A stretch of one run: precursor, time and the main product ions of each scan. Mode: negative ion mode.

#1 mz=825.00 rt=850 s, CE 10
70-100%: 255.21
30-70%: 410.95; 498.91; 500.97; 535.01; 540.94; 660.88; 680.89; 704.87; 718.40; 719.38; 764.87; 784.97; 824.88

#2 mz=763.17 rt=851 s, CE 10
70-100%: 762.90
30-70%: 456.95; 518.94; 559.01; 576.87; 594.85; 598.93; 622.99; 636.90; 702.90; 703.41; 717.42; 722.87; 742.93

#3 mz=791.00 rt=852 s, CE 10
70-100%: 255.27; 492.23; 731.45; 790.89
30-70%: 304.93; 356.97; 403.24; 544.95; 546.89; 566.90; 670.89; 730.44; 770.81
10-30%: 690.99

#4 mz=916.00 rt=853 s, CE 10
70-100%: 591.90; 915.82
30-70%: 311.26; 439.99; 473.92; 511.94; 561.20; 565.91; 631.88; 651.90; 677.85; 695.85; 751.87; 875.84

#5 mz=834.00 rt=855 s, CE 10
70-100%: 309.28; 773.42
30-70%: 281.28; 310.28; 509.20; 774.45
10-30%: 282.23; 283.24; 284.28; 508.24; 813.90; 833.86
0-10%: 510.21; 773.97

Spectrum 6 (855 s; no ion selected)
70-100%: 778.85; 804.95
30-70%: 718.77
10-30%: 745.19
0-10%: 358.71; 388.82; 700.80; 790.98

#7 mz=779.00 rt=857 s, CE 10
70-100%: 255.26; 719.42
30-70%: 256.28; 480.22; 481.23; 554.96; 718.44
10-30%: 321.12; 428.93; 530.92; 698.85; 718.99
0-10%: 510.92; 574.96

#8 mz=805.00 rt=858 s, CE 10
70-100%: 255.22; 745.42
30-70%: 281.24; 744.41
10-30%: 256.21; 281.63; 282.22; 438.85; 480.35; 506.20; 507.24; 744.86; 745.90; 784.90

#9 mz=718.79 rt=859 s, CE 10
70-100%: 255.23
10-30%: 474.97; 480.25; 718.89
0-10%: 436.87; 450.98; 462.18; 468.95; 494.95; 534.90; 558.84; 594.95; 638.89; 698.91

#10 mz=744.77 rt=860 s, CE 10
70-100%: 255.27; 281.23
30-70%: 480.24; 744.39
10-30%: 317.04; 520.89; 561.03; 744.93
0-10%: 283.28; 374.95; 379.92; 476.84; 480.92; 534.94

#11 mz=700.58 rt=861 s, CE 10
70-100%: 281.24; 436.19
30-70%: 255.26; 700.92
10-30%: 414.87; 426.96; 436.98; 446.80; 448.89; 475.01; 496.90; 594.88; 600.86; 700.34

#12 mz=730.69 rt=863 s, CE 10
70-100%: 255.24; 492.26; 730.92
30-70%: 466.86; 474.26; 507.00; 546.90; 570.90; 690.87; 710.89
10-30%: 300.89; 430.02; 466.21; 542.87

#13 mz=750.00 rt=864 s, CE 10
70-100%: 749.87
30-70%: 331.28; 464.20; 689.92; 690.39; 729.88
10-30%: 255.24; 303.20; 452.24; 505.96; 525.91; 629.95; 669.93; 709.90

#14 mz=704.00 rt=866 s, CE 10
70-100%: 703.86
30-70%: 683.89
10-30%: 362.21; 363.98; 385.95; 421.98; 517.91; 519.95; 523.88; 539.90; 603.95; 624.02; 643.89; 663.88

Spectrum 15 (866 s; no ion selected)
70-100%: 778.99; 805.15
30-70%: 718.82
10-30%: 745.24
0-10%: 342.90; 425.75; 701.52; 750.91; 791.00

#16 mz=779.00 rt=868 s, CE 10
70-100%: 255.24
30-70%: 480.20; 719.42
10-30%: 256.24; 367.80; 481.20; 718.39; 738.81; 758.92; 778.89
0-10%: 454.93; 547.03; 614.95; 634.92

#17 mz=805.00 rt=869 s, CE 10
70-100%: 281.21; 744.41; 745.42
30-70%: 282.23; 480.23; 507.30
10-30%: 255.22; 256.27; 424.95; 481.20; 506.24; 560.83; 618.95; 764.90

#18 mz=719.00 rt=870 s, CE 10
70-100%: 255.23; 718.92
30-70%: 256.29; 454.95; 466.93; 538.92; 554.92; 574.91; 578.90; 638.89; 678.85; 698.88
10-30%: 480.28; 492.96

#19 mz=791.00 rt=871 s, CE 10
70-100%: 492.25
30-70%: 255.26; 731.40
10-30%: 403.19; 466.24; 474.26; 475.26; 493.24; 500.91; 526.98; 670.85; 730.39; 790.88
0-10%: 566.96

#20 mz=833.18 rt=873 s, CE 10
70-100%: 773.41
30-70%: 281.28; 309.30; 310.26
10-30%: 282.20; 283.20; 284.40; 508.21; 509.25; 772.40; 792.90
0-10%: 310.54; 346.99; 683.00

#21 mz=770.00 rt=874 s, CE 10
70-100%: 281.19; 462.89
30-70%: 307.29; 307.47; 458.95; 597.95; 689.95
10-30%: 401.10; 408.93; 461.90; 495.90; 521.92; 543.95; 623.86

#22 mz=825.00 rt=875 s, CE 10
70-100%: 440.95; 601.06; 620.92; 824.87
30-70%: 325.02; 341.90; 428.95; 450.90; 532.99; 598.87; 684.83; 704.94; 724.96; 784.91

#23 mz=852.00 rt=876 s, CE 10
70-100%: 508.31; 831.93; 851.91
30-70%: 303.31; 307.03; 368.92; 400.00; 587.90; 711.89; 745.42; 746.38; 751.85; 771.93; 811.81

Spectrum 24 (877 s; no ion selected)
70-100%: 778.86; 805.57
10-30%: 718.58; 745.60
0-10%: 318.25; 360.47; 446.93; 700.88; 731.13; 791.00; 832.17

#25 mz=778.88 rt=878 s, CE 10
70-100%: 255.24
30-70%: 480.20; 718.36
10-30%: 718.86
0-10%: 347.10; 390.93; 428.88; 462.25; 480.88; 551.05; 555.05; 558.82; 719.40; 778.92

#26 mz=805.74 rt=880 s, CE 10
70-100%: 745.39
30-70%: 255.27; 256.22; 281.29; 506.26
10-30%: 480.25; 481.28; 507.23; 744.55
0-10%: 282.25; 489.23; 745.99

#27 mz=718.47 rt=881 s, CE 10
70-100%: 255.24
30-70%: 480.20
10-30%: 255.75; 329.00; 574.89; 658.91; 718.42
0-10%: 446.94; 513.83; 549.05; 598.90; 618.90; 698.85; 718.82

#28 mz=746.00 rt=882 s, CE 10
70-100%: 255.24; 281.25; 745.95
30-70%: 347.95; 410.05; 441.93; 517.86; 645.88; 665.92; 725.85
10-30%: 256.35; 282.25; 480.25; 508.19

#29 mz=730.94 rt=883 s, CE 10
70-100%: 670.95; 730.89
30-70%: 255.21; 468.05; 492.29; 506.91; 526.86; 566.96; 570.89; 610.90; 650.87; 690.85; 710.91
10-30%: 524.95

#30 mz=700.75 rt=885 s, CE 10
70-100%: 700.85
30-70%: 281.27; 436.26; 456.91; 640.89; 660.90; 680.84
10-30%: 388.99; 476.96; 492.91; 501.05; 554.89; 620.92; 700.40

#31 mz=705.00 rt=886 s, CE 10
70-100%: 520.90; 585.16; 704.89
30-70%: 433.00; 440.94; 460.95; 478.89; 500.97; 511.19; 604.87; 624.91; 644.94; 664.96; 684.96

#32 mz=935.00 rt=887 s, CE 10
70-100%: 934.86
30-70%: 303.04; 379.05; 384.96; 442.92; 620.88; 650.88; 714.90; 748.89; 770.91; 810.91; 834.86; 854.88; 874.96

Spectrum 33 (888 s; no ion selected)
70-100%: 778.82; 805.61
10-30%: 718.96; 730.90; 745.08; 791.06
0-10%: 410.00; 478.43; 535.64; 833.06

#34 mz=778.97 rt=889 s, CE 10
70-100%: 255.24
30-70%: 480.25; 718.41; 719.38
10-30%: 256.20; 416.99; 481.21; 534.85; 718.94; 758.90; 778.84
0-10%: 355.02; 552.86; 572.80

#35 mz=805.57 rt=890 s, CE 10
70-100%: 745.41
30-70%: 255.21
10-30%: 256.22; 281.24; 282.20; 481.17; 507.29
0-10%: 168.05; 455.83; 480.25; 489.24; 506.29; 744.50

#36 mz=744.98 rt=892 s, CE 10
70-100%: 498.93; 724.95
30-70%: 384.93; 408.90; 451.03; 453.02; 480.88; 490.93; 500.98; 520.87; 559.00; 581.86; 644.86; 664.95

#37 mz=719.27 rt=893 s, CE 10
70-100%: 718.93
30-70%: 255.24; 256.21; 398.95; 404.86; 418.92; 470.97; 514.90; 554.96; 558.99; 578.92; 598.92; 618.88; 678.88

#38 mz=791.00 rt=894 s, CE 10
70-100%: 492.24
30-70%: 255.27; 730.43; 731.39
10-30%: 256.22; 403.19; 474.34; 492.64; 493.26; 586.84; 626.87; 650.91; 670.89; 790.96

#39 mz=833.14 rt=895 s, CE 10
70-100%: 773.42
30-70%: 281.23; 309.26; 310.29
10-30%: 282.25; 508.27; 509.27; 608.87; 688.88; 772.40; 832.84
0-10%: 283.25; 437.00; 548.85

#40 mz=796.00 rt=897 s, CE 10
70-100%: 695.95
30-70%: 490.98; 503.80
10-30%: 305.44; 430.93; 468.11; 472.98; 494.85; 513.93; 547.80; 571.97; 626.20; 755.86; 795.92

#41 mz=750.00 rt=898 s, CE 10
70-100%: 749.90
30-70%: 255.28; 689.94; 709.89; 729.88
10-30%: 337.90; 415.04; 454.91; 483.89; 505.92; 589.92; 609.91; 629.87; 669.89

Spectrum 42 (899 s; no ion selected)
70-100%: 778.95; 805.73
30-70%: 718.30; 745.66
10-30%: 358.93; 790.97
0-10%: 321.05; 383.84; 701.56; 730.81; 764.93

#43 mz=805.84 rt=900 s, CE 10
70-100%: 745.42
30-70%: 255.23; 282.25
10-30%: 256.24; 281.26; 480.25; 507.22; 746.39
0-10%: 353.10; 481.30; 488.05; 506.20; 508.26; 726.00

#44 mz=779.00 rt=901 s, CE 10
70-100%: 255.25
30-70%: 256.23; 480.21; 481.23; 718.43; 719.36; 778.85
10-30%: 438.94; 554.90; 594.99; 634.84; 652.85
0-10%: 678.91; 719.90

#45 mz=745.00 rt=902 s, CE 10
70-100%: 744.90
30-70%: 540.94; 584.98; 624.86; 664.92; 704.92
10-30%: 326.99; 367.85; 429.06; 472.96; 500.89; 556.95; 564.84; 572.89

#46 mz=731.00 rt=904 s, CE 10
70-100%: 730.90
30-70%: 630.87; 650.84; 710.86
10-30%: 305.11; 359.03; 414.95; 440.95; 482.95; 506.90; 526.88; 606.93; 670.92; 690.89

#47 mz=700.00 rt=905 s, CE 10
70-100%: 699.91
30-70%: 375.32; 433.95; 436.30; 519.96; 599.94; 619.91; 661.91
10-30%: 255.14; 386.03; 429.89; 455.94; 462.29; 475.90

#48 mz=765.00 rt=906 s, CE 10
70-100%: 764.90
30-70%: 466.27; 520.90; 540.92; 684.89
10-30%: 418.94; 467.29; 538.91; 560.96; 604.97; 618.92; 704.89; 705.40; 744.85

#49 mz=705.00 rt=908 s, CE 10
70-100%: 704.89
30-70%: 396.96; 460.94; 480.96; 511.19; 520.91; 585.16; 604.92; 624.95; 644.91; 664.89; 684.93
10-30%: 500.89; 584.93

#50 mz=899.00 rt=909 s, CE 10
70-100%: 554.99; 568.95; 614.90; 674.95; 686.86
30-70%: 392.91; 505.01; 551.03; 564.92; 574.00; 648.92; 694.83; 760.88; 878.86

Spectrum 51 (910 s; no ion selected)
70-100%: 778.98; 806.14
10-30%: 719.09; 746.21
0-10%: 339.00; 384.69; 419.00; 465.31; 532.31; 545.10; 731.19; 765.00; 791.14; 832.64

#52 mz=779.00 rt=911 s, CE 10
70-100%: 255.23
30-70%: 719.38
10-30%: 256.30; 305.20; 332.33; 426.87; 480.27; 481.28; 489.00; 494.94; 659.13; 718.45; 758.87; 778.88

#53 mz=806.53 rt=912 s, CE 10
70-100%: 746.43
30-70%: 255.23; 508.21
10-30%: 283.23
0-10%: 255.59; 281.18; 283.45; 470.02; 480.24; 484.95; 490.17; 498.95; 746.94; 747.21

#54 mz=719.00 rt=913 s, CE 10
70-100%: 474.83; 535.06; 718.89
30-70%: 343.01; 434.90; 452.95; 459.88; 478.86; 492.99; 494.89; 499.04; 598.84; 618.88; 678.92

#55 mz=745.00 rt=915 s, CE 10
70-100%: 744.86
30-70%: 337.20; 584.92; 604.93; 664.94; 684.86; 704.89; 724.92
10-30%: 416.97; 480.96; 496.96; 520.92; 544.88; 580.92

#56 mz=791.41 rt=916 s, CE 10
70-100%: 492.27; 493.25; 731.45
10-30%: 255.19; 256.23; 403.25; 474.28; 475.32; 542.93
0-10%: 335.04; 404.25; 447.05; 546.95; 690.88

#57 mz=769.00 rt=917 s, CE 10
70-100%: 768.98
30-70%: 544.90; 584.93; 668.95; 688.90; 748.85
10-30%: 329.02; 440.93; 444.96; 608.90; 629.00; 642.88; 648.94; 708.90

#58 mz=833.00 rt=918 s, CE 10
70-100%: 772.45
30-70%: 309.29; 773.46
10-30%: 281.22; 508.23
0-10%: 283.27; 310.31; 355.10; 446.90; 509.34; 566.88; 628.89; 666.90; 692.91

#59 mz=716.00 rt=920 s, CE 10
70-100%: 715.90
30-70%: 281.30; 402.57; 451.84; 471.91; 510.88; 547.94; 551.84; 555.93; 615.86; 635.91
10-30%: 341.05; 417.83; 511.90

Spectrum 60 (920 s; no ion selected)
70-100%: 778.92; 805.11
10-30%: 323.53; 359.00; 718.03; 745.83; 791.03
0-10%: 379.77; 424.12; 474.00; 515.00; 689.64; 702.90; 764.85

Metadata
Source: Mus musculus
Instrument: ABI Sciex 5500 QTrap
Sample: method: precursor scan 255, negative mode, C18; material: embryonic eye lens; genotype: wild type; time: embryonic day 18.5; sample source: Eye lens tissue
Dataset: Deficiency in glutathione peroxidase 4 (GPX4) results in abnormal lens development and newborn cataract
Repository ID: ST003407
